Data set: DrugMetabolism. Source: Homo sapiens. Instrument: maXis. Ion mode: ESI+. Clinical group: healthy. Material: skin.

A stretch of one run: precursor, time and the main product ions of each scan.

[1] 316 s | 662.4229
662.4211 = 10000;
660.4439 = 600;
133.0825 = 384;
89.0547 = 338;
337.1046 = 299;
659.4665 = 292;
221.1361 = 269;
659.3911 = 213;
177.1101 = 183;
659.9447 = 165;
144.0742 = 162;
155.0973 = 112;
307.2087 = 110;
166.0876 = 100;
659.3452 = 89;
87.0436 = 85;
411.3587 = 84;
658.4741 = 82;
199.1245 = 76;
651.4586 = 73;
189.1685 = 71;
212.1339 = 71;
265.1597 = 71;
365.2051 = 71;
651.4219 = 71;
383.1703 = 69;
365.1397 = 68;
378.2677 = 66

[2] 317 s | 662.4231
662.4216 = 10000;
660.4467 = 532;
659.9462 = 389;
337.1063 = 333;
89.0555 = 293;
177.1104 = 237;
659.4346 = 182;
221.1344 = 169;
133.0827 = 135;
144.0764 = 135;
83.0819 = 134;
102.0624 = 132;
223.1457 = 120;
658.4490 = 105;
166.0919 = 94;
210.1115 = 94;
651.9427 = 89;
659.3522 = 89;
660.3973 = 89;
629.4303 = 85;
656.4549 = 79;
659.8187 = 79;
188.1021 = 77;
199.1283 = 77;
647.4771 = 77;
646.0001 = 75;
298.1681 = 74;
515.2811 = 74

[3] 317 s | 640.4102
640.4065 = 10000;
637.4376 = 514;
638.4330 = 484;
637.9303 = 382;
133.0827 = 176;
177.1122 = 173;
221.1323 = 148;
89.0565 = 133;
337.1012 = 121;
243.1519 = 115;
199.1221 = 113;
325.1968 = 108;
210.1140 = 96;
629.4197 = 93;
166.0903 = 91;
334.2430 = 87;
134.0876 = 83;
298.1664 = 83;
95.0806 = 80;
311.2851 = 80;
123.1130 = 73;
175.0931 = 72;
155.0964 = 70;
516.2961 = 67;
621.3766 = 65;
433.3415 = 63;
87.0402 = 60;
637.5183 = 60

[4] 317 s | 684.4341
684.4358 = 10000;
681.4385 = 1046;
682.4507 = 801;
681.9528 = 609;
124.0794 = 555;
144.0751 = 412;
311.2896 = 412;
166.0946 = 406;
681.5038 = 376;
337.0980 = 323;
217.1071 = 305;
221.1392 = 299;
651.3928 = 293;
673.4179 = 287;
117.0870 = 281;
497.3061 = 275;
640.4025 = 269;
618.9012 = 257;
573.4655 = 251;
674.4503 = 251;
477.3387 = 245;
133.0817 = 239;
295.1698 = 239;
210.1202 = 233;
344.9914 = 233;
177.1125 = 227;
617.3984 = 227;
682.5795 = 227

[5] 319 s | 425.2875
425.2878 = 10000;
411.3608 = 133;
423.2688 = 127;
237.0531 = 109;
253.1931 = 104;
407.3185 = 98;
231.2052 = 96;
121.0962 = 90;
409.3434 = 90;
109.1005 = 88;
178.1668 = 88;
227.1687 = 88;
405.3013 = 85;
405.3525 = 85;
423.3621 = 82;
219.1376 = 77;
190.1785 = 74;
320.9204 = 72;
235.0306 = 69;
337.2912 = 69;
393.3186 = 69;
209.1389 = 66;
272.2423 = 66;
297.2099 = 66;
326.2768 = 66;
97.0981 = 64;
135.1120 = 64;
137.1275 = 64

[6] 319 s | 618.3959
618.3953 = 10000;
540.0093 = 974;
477.9896 = 399;
615.4363 = 327;
558.0183 = 285;
616.4473 = 253;
133.0805 = 243;
615.3930 = 198;
615.9138 = 196;
475.9854 = 187;
393.9721 = 145;
87.0405 = 132;
287.9449 = 128;
413.9730 = 119;
455.9857 = 119;
607.3979 = 110;
243.1530 = 108;
289.9470 = 106;
356.2596 = 106;
393.1985 = 106;
269.9426 = 104;
221.1272 = 102;
245.9362 = 99;
483.7764 = 97;
613.3442 = 97;
300.2005 = 91;
373.9603 = 90;
276.1584 = 88

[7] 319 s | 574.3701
574.3698 = 10000;
262.9946 = 238;
393.3543 = 144;
571.4058 = 138;
133.0818 = 132;
571.8938 = 130;
563.3794 = 123;
337.1074 = 122;
89.0539 = 106;
180.9918 = 102;
244.9845 = 101;
177.1138 = 99;
144.0753 = 99;
572.3983 = 98;
449.1953 = 97;
117.0865 = 70;
319.0512 = 70;
254.1409 = 66;
356.7593 = 61;
375.1243 = 60;
215.1411 = 57;
393.1337 = 57;
237.0483 = 55;
87.0435 = 51

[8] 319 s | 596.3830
596.3819 = 10000;
594.4063 = 407;
593.4028 = 387;
499.2429 = 380;
527.2399 = 321;
315.0983 = 292;
133.0813 = 274;
259.0364 = 265;
254.1395 = 258;
177.1084 = 160;
579.3311 = 160;
593.4739 = 153;
241.0312 = 148;
471.1802 = 144;
563.3957 = 144;
545.2542 = 135;
375.1240 = 130;
89.0539 = 128;
151.1546 = 108;
156.0851 = 103;
586.4012 = 101;
232.1245 = 97;
239.1588 = 97;
298.1693 = 94;
558.2637 = 88;
580.1411 = 88;
443.1867 = 85;
124.0753 = 83

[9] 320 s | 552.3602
552.3562 = 10000;
550.6279 = 884;
133.0837 = 371;
549.3718 = 276;
550.3774 = 197;
177.1110 = 186;
89.0531 = 152;
413.3253 = 125;
102.0648 = 115;
81.0639 = 110;
549.8849 = 98;
417.7440 = 91;
166.0836 = 76;
144.0738 = 70;
168.1066 = 61;
188.1002 = 60;
404.4019 = 54;
178.1147 = 52;
541.3771 = 52

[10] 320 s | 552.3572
552.3571 = 10000;
550.6307 = 646;
550.3818 = 303;
549.3759 = 219;
177.1097 = 171;
133.0830 = 141;
89.0561 = 125;
221.1389 = 119;
549.8752 = 116;
232.1264 = 85;
541.3618 = 84;
254.1417 = 83;
188.1031 = 71;
155.0941 = 70;
249.2514 = 58;
81.0660 = 56;
417.2433 = 50

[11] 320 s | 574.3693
574.3704 = 10000;
571.4152 = 374;
89.0551 = 199;
133.0829 = 182;
571.3688 = 180;
572.3927 = 157;
188.1004 = 147;
571.8886 = 142;
186.1243 = 129;
449.2095 = 122;
337.1017 = 121;
261.1106 = 115;
276.1543 = 108;
563.8600 = 108;
177.1117 = 100;
210.1207 = 98;
97.0997 = 91;
115.0704 = 87;
123.1086 = 87;
254.1415 = 86;
349.1899 = 86;
439.2583 = 84;
313.2760 = 80;
101.0537 = 79;
393.3382 = 79;
265.1693 = 75;
475.3693 = 75;
146.1007 = 72

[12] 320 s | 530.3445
530.3427 = 10000;
133.0835 = 297;
155.0983 = 173;
527.3807 = 162;
232.1275 = 146;
527.3369 = 136;
188.0967 = 122;
221.1359 = 118;
89.0539 = 113;
177.1100 = 106;
144.0734 = 102;
527.2120 = 78;
265.1602 = 76;
449.2537 = 69;
111.1093 = 67;
87.0383 = 63;
95.0808 = 63;
210.1151 = 61;
102.0659 = 59;
222.1479 = 59;
391.3378 = 59;
247.2421 = 58;
276.1570 = 56;
519.3490 = 56;
337.3051 = 55;
438.2360 = 55;
503.3078 = 55;
293.2857 = 54

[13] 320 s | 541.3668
166.0858 = 10000;
541.3708 = 6893;
538.3339 = 6100;
177.1107 = 5481;
144.0736 = 5253;
417.7351 = 4519;
210.1127 = 3671;
188.1030 = 3391;
526.2963 = 3221;
312.2253 = 2995;
95.0792 = 2881;
356.2508 = 2825;
334.2408 = 2599;
89.0528 = 2486;
123.1111 = 2486;
400.2870 = 2486;
155.0905 = 2429;
340.3214 = 2317;
539.3802 = 2317;
109.0976 = 2260;
321.2147 = 2260;
102.0616 = 2203;
429.2778 = 2203;
161.1201 = 2147;
254.1358 = 2147;
143.0630 = 2090;
350.1790 = 2090;
187.1262 = 1977

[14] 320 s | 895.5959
895.5939 = 10000;
894.0333 = 346;
893.6169 = 262;
892.5272 = 224;
892.6046 = 186;
891.5787 = 164;
283.2666 = 162;
284.2616 = 162;
893.0779 = 149;
515.2593 = 135;
891.6344 = 131;
893.5288 = 131;
177.1087 = 129;
479.3390 = 98;
891.6841 = 84;
567.3690 = 82;
336.6871 = 80;
857.5691 = 80;
141.0536 = 78;
538.7429 = 78;
893.0072 = 78;
295.0009 = 75;
337.1046 = 75;
209.1570 = 73;
530.3441 = 73;
240.1264 = 71;
548.3816 = 71;
843.7798 = 71

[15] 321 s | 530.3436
530.3433 = 10000;
519.3538 = 164;
89.0548 = 137;
133.0823 = 128;
166.0912 = 123;
177.1084 = 103;
527.3961 = 99;
155.0968 = 89;
199.1285 = 85;
254.1450 = 82;
528.3685 = 77;
188.1002 = 75;
527.8596 = 65;
210.1194 = 61;
109.0984 = 50

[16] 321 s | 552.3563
552.3569 = 10000;
550.6294 = 1495;
549.3753 = 248;
89.0532 = 212;
144.0727 = 185;
334.2423 = 185;
133.0842 = 171;
549.4150 = 162;
550.3826 = 142;
177.1017 = 127;
163.1471 = 123;
549.8835 = 104;
166.0893 = 100;
254.1432 = 89;
417.2376 = 89;
109.0976 = 85;
400.3100 = 85;
97.0977 = 81;
249.2543 = 81;
541.3556 = 77;
550.7761 = 77;
187.9606 = 75;
221.1423 = 73;
247.2426 = 73;
550.4492 = 71;
549.3197 = 69;
549.5508 = 69;
435.2017 = 67

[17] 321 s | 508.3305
508.3295 = 10000;
133.0831 = 204;
505.3499 = 173;
166.0871 = 119;
89.0523 = 112;
177.1107 = 101;
506.3581 = 101;
199.1220 = 96;
95.0770 = 79;
221.1352 = 79;
178.1144 = 72;
124.0789 = 69;
155.1032 = 68;
81.0628 = 67;
497.8414 = 65;
373.2099 = 60;
497.3416 = 55;
146.0902 = 51

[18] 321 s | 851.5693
851.5710 = 10000;
849.5557 = 291;
848.5363 = 260;
849.0436 = 228;
850.0383 = 173;
847.5681 = 159;
133.0828 = 129;
847.6081 = 119;
284.2634 = 105;
847.6532 = 100;
177.1097 = 73;
849.9388 = 66;
227.1403 = 63;
283.2697 = 52

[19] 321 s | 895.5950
895.5945 = 10000;
893.6189 = 986;
891.5950 = 674;
893.5535 = 514;
893.0450 = 507;
892.5560 = 479;
395.3580 = 403;
892.6196 = 347;
862.2996 = 299;
861.2912 = 264;
892.8052 = 250;
815.4623 = 243;
894.0727 = 243;
137.0865 = 236;
379.2455 = 229;
572.8259 = 229;
188.1065 = 222;
392.2872 = 222;
607.6967 = 222;
733.5172 = 222;
892.6779 = 222;
893.8059 = 222;
494.0928 = 215;
749.5154 = 215;
122.0532 = 201;
338.1146 = 201;
151.1100 = 194;
277.2278 = 194

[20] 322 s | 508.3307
508.3307 = 10000;
133.0836 = 343;
177.1105 = 142;
505.3419 = 117;
254.1453 = 99;
373.2169 = 91;
506.3798 = 89;
188.1051 = 83;
210.1152 = 80;
97.0967 = 78;
165.0846 = 71;
87.0400 = 69;
111.1163 = 61;
109.0987 = 59;
482.3339 = 59;
279.1284 = 57;
207.2049 = 56;
221.1449 = 55

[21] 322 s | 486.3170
486.3165 = 10000;
177.1119 = 159;
133.0822 = 130;
102.0605 = 117;
97.0933 = 113;
221.1410 = 88;
109.0993 = 86;
199.1288 = 84;
138.0802 = 80;
144.0739 = 77;
82.0732 = 73;
483.3512 = 73;
484.3934 = 73;
204.0297 = 71;
408.6558 = 69;
95.0786 = 68;
210.1128 = 68;
286.9436 = 68;
293.2846 = 68;
483.3851 = 68;
123.1098 = 66;
466.4026 = 66;
481.2719 = 62;
134.0876 = 58;
131.0715 = 57;
296.1801 = 57;
419.2316 = 57;
448.3786 = 57

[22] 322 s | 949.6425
949.6414 = 10000;
945.6868 = 219;
947.6326 = 114;
946.6674 = 111;
631.4167 = 50

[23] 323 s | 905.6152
905.6164 = 10000;
901.6660 = 173;
903.6598 = 78;
902.6896 = 75;
559.2925 = 58;
903.5873 = 53

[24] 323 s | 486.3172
486.3170 = 10000;
177.1146 = 264;
133.0775 = 216;
221.1455 = 161;
89.0504 = 154;
483.2796 = 139;
392.3576 = 136;
151.1056 = 128;
231.1277 = 128;
83.0849 = 117;
105.0381 = 117;
211.2021 = 117;
357.6696 = 117;
336.2213 = 114;
313.2109 = 110;
409.3106 = 110;
321.3110 = 106;
187.1330 = 103;
167.0958 = 99;
187.0580 = 95;
378.2792 = 95;
168.1029 = 92;
209.0980 = 92;
233.1927 = 92;
469.3533 = 92;
480.2584 = 92;
249.1470 = 88;
470.3428 = 88

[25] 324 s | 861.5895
861.5908 = 10000;
859.5626 = 137;
857.6362 = 121;
858.6547 = 103;
551.3246 = 87;
859.6202 = 63;
858.5993 = 62

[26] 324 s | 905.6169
905.6155 = 10000;
901.6610 = 311;
903.6426 = 201;
903.6028 = 187;
902.6142 = 118;
884.6343 = 82;
559.2775 = 78;
903.5513 = 71;
823.5643 = 66;
221.1886 = 52;
577.3933 = 52;
135.1146 = 50;
187.1336 = 50;
259.1705 = 50

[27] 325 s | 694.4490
694.4486 = 10000;
691.4927 = 1146;
692.4863 = 673;
691.9691 = 401;
89.0548 = 146;
691.3688 = 119;
337.1055 = 106;
692.3768 = 93;
133.0819 = 88;
144.0755 = 85;
283.2643 = 69;
188.1006 = 68;
177.1114 = 67;
87.0399 = 57;
166.0905 = 55;
365.1362 = 53;
683.4370 = 51

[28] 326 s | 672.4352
672.4349 = 10000;
669.9550 = 464;
670.4624 = 380;
133.0834 = 185;
177.1093 = 155;
283.2627 = 154;
89.0558 = 125;
221.1354 = 79;
661.4434 = 75;
661.9446 = 72;
670.3773 = 54

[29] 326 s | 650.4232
650.4213 = 10000;
647.4708 = 875;
647.3402 = 636;
648.4676 = 496;
648.3450 = 329;
337.1060 = 282;
647.9412 = 277;
133.0831 = 171;
177.1088 = 163;
89.0551 = 118;
199.1249 = 94;
144.0765 = 63;
639.9382 = 61;
639.4296 = 58;
146.0911 = 56;
338.1095 = 56;
188.1011 = 55

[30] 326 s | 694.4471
694.4476 = 10000;
691.4958 = 7178;
692.4973 = 3254;
691.9706 = 956;
691.3668 = 769;
692.3682 = 390

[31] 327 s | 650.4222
650.4215 = 10000;
647.4703 = 1699;
647.3423 = 942;
648.4704 = 865;
647.9424 = 492;
648.3462 = 397;
337.1056 = 371;
133.0833 = 203;
639.4279 = 156;
89.0540 = 155;
639.9328 = 74;
177.1110 = 72;
338.1083 = 70

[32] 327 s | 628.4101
628.4085 = 10000;
625.9280 = 249;
626.4308 = 247;
545.4035 = 239;
133.0827 = 197;
89.0538 = 191;
177.1097 = 169;
617.4189 = 107;
617.9222 = 97;
618.4253 = 72;
221.1363 = 63;
243.1531 = 56;
265.1637 = 50

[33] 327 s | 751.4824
751.4819 = 10000;
749.0048 = 710;
749.5060 = 587;
177.1106 = 247;
133.0826 = 211;
747.5055 = 130;
89.0539 = 116;
166.0863 = 103;
748.4991 = 89;
188.1061 = 69;
144.0751 = 64;
393.2096 = 59

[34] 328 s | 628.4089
628.4091 = 10000;
545.4029 = 361;
625.9311 = 331;
626.4392 = 237;
133.0829 = 157;
89.0538 = 116;
177.1094 = 111;
617.9255 = 97;
546.4077 = 80;
617.4191 = 76;
144.0745 = 56;
188.1012 = 55

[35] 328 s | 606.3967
606.3950 = 10000;
603.4450 = 1544;
604.4435 = 680;
177.1104 = 188;
603.3140 = 181;
89.0542 = 178;
133.0834 = 168;
603.9157 = 138;
595.9038 = 87;
595.4002 = 84;
604.3248 = 80;
166.0881 = 62

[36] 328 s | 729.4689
729.4688 = 10000;
726.9921 = 667;
727.4897 = 517;
89.0544 = 190;
133.0832 = 142;
188.1013 = 89;
177.1084 = 78;
718.4789 = 67;
718.9792 = 51

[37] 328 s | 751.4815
751.4804 = 10000;
749.0037 = 512;
133.0816 = 485;
749.4965 = 423;
89.0555 = 329;
177.1118 = 298;
718.9813 = 193;
747.5049 = 185;
740.9976 = 176;
707.9589 = 164;
740.4944 = 159;
144.0754 = 155;
166.0836 = 153;
265.1634 = 123;
748.5050 = 123;
707.4456 = 121;
748.9349 = 121;
199.1270 = 108;
708.4618 = 102;
719.4678 = 85;
85.0989 = 81;
709.4549 = 81;
455.2301 = 79;
708.9791 = 79;
718.4662 = 79;
685.9418 = 77;
748.5563 = 77;
111.1107 = 72

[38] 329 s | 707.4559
707.4555 = 10000;
704.9763 = 685;
705.4780 = 488;
177.1101 = 140;
133.0830 = 123;
97.0964 = 70;
696.4606 = 62;
89.0529 = 60;
696.9712 = 58;
188.0992 = 54

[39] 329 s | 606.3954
606.3949 = 10000;
603.4453 = 953;
604.4476 = 455;
603.9172 = 249;
133.0808 = 201;
89.0545 = 167;
603.3162 = 106;
604.3232 = 79;
166.0870 = 76;
177.1092 = 74;
595.4072 = 72;
595.9084 = 71;
254.1432 = 60;
523.4160 = 57;
210.1145 = 51

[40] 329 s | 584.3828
584.3826 = 10000;
133.0838 = 186;
582.4012 = 150;
89.0554 = 148;
581.9032 = 145;
177.1093 = 113;
573.8971 = 97;
573.3925 = 94;
501.3769 = 93;
221.1377 = 72;
144.0752 = 63;
155.0958 = 55

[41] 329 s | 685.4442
685.4424 = 10000;
682.9634 = 548;
683.4666 = 323;
133.0828 = 231;
177.1101 = 133;
674.4499 = 131;
89.0540 = 116;
166.0860 = 113;
199.1243 = 98;
221.1376 = 93;
243.1515 = 82;
265.1617 = 68;
188.0989 = 61;
674.9569 = 60;
97.0966 = 51

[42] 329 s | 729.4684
729.4733 = 10000;
726.9888 = 460;
727.4870 = 420;
696.4633 = 308;
685.4347 = 218;
727.5433 = 178;
685.9445 = 174;
697.4792 = 172;
379.2823 = 170;
188.1012 = 162;
89.0544 = 160;
97.0953 = 144;
663.4252 = 140;
144.0701 = 134;
210.1085 = 134;
109.0973 = 122;
254.1414 = 116;
276.1653 = 112;
686.4451 = 112;
696.9502 = 104;
713.5422 = 100;
726.5057 = 100;
718.4719 = 94;
727.4277 = 94;
111.1118 = 92;
725.5316 = 92;
433.6607 = 90;
517.2872 = 86

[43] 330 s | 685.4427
685.4423 = 10000;
682.9638 = 632;
683.4659 = 517;
177.1094 = 107;
133.0831 = 106;
89.0542 = 82;
221.1366 = 70;
674.4511 = 63

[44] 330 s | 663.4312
663.4289 = 10000;
660.9519 = 345;
661.4539 = 305;
133.0823 = 245;
177.1101 = 184;
89.0548 = 155;
221.1366 = 92;
199.1260 = 78;
652.4393 = 78;
652.9442 = 76;
265.1663 = 59;
243.1512 = 58

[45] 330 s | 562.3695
562.3688 = 10000;
559.4175 = 485;
207.1340 = 234;
560.4216 = 233;
133.0821 = 209;
177.1104 = 198;
89.0545 = 128;
267.1559 = 109;
155.0965 = 107;
221.1390 = 104;
551.3774 = 83;
551.8794 = 79;
251.1240 = 76;
298.1415 = 73;
265.2514 = 70;
207.0969 = 65;
188.1010 = 54;
124.0763 = 54

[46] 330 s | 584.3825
584.3818 = 10000;
89.0544 = 208;
501.3820 = 119;
144.0712 = 109;
581.8989 = 100;
573.3856 = 98;
177.1061 = 95;
439.7617 = 91;
188.1011 = 83;
582.3704 = 75;
582.4092 = 75;
221.1360 = 68;
166.0862 = 65;
85.0990 = 63;
581.4146 = 60;
551.3860 = 57;
210.1150 = 51;
581.3721 = 51

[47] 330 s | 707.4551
707.4553 = 10000;
705.4793 = 739;
704.9762 = 552;
133.0820 = 307;
177.1117 = 289;
674.9506 = 239;
663.4293 = 230;
705.3955 = 223;
365.1354 = 203;
696.9617 = 186;
89.0552 = 183;
704.4646 = 173;
221.1390 = 158;
144.0726 = 155;
199.1313 = 146;
674.4559 = 139;
254.1455 = 109;
298.1713 = 101;
438.2454 = 101;
239.0893 = 94;
705.9077 = 94;
445.8140 = 82;
232.1396 = 81;
641.9161 = 81;
210.1188 = 74;
97.0950 = 73;
139.0706 = 68;
243.1572 = 68

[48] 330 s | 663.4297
663.4293 = 10000;
660.9535 = 438;
661.4530 = 395;
133.0827 = 133;
652.4388 = 110;
177.1101 = 102;
89.0542 = 85;
652.9424 = 73;
653.4462 = 52

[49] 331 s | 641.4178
641.4163 = 10000;
639.4423 = 263;
638.9391 = 234;
177.1102 = 177;
133.0833 = 138;
89.0553 = 107;
221.1395 = 89;
630.4252 = 72

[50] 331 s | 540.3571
540.3565 = 10000;
177.1105 = 253;
133.0833 = 212;
89.0550 = 148;
538.3796 = 104;
529.8654 = 95;
417.2401 = 84;
497.2796 = 83;
529.3719 = 81;
210.1156 = 79;
117.0857 = 73;
417.7357 = 72;
537.8762 = 66;
155.0952 = 63;
166.0884 = 62;
85.0966 = 56

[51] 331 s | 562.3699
562.3698 = 10000;
133.0803 = 402;
207.1339 = 392;
298.1359 = 282;
559.8885 = 264;
309.2802 = 259;
559.4196 = 212;
560.3914 = 206;
267.1562 = 185;
559.3641 = 185;
188.1008 = 137;
207.0963 = 137;
551.3790 = 131;
166.0892 = 128;
283.2654 = 126;
251.1266 = 116;
560.4332 = 116;
89.0556 = 112;
529.3591 = 94;
249.1505 = 85;
177.1121 = 77;
529.5049 = 76;
342.1919 = 75;
377.2232 = 71;
441.3199 = 62;
223.1375 = 57;
134.0858 = 56;
299.1444 = 53
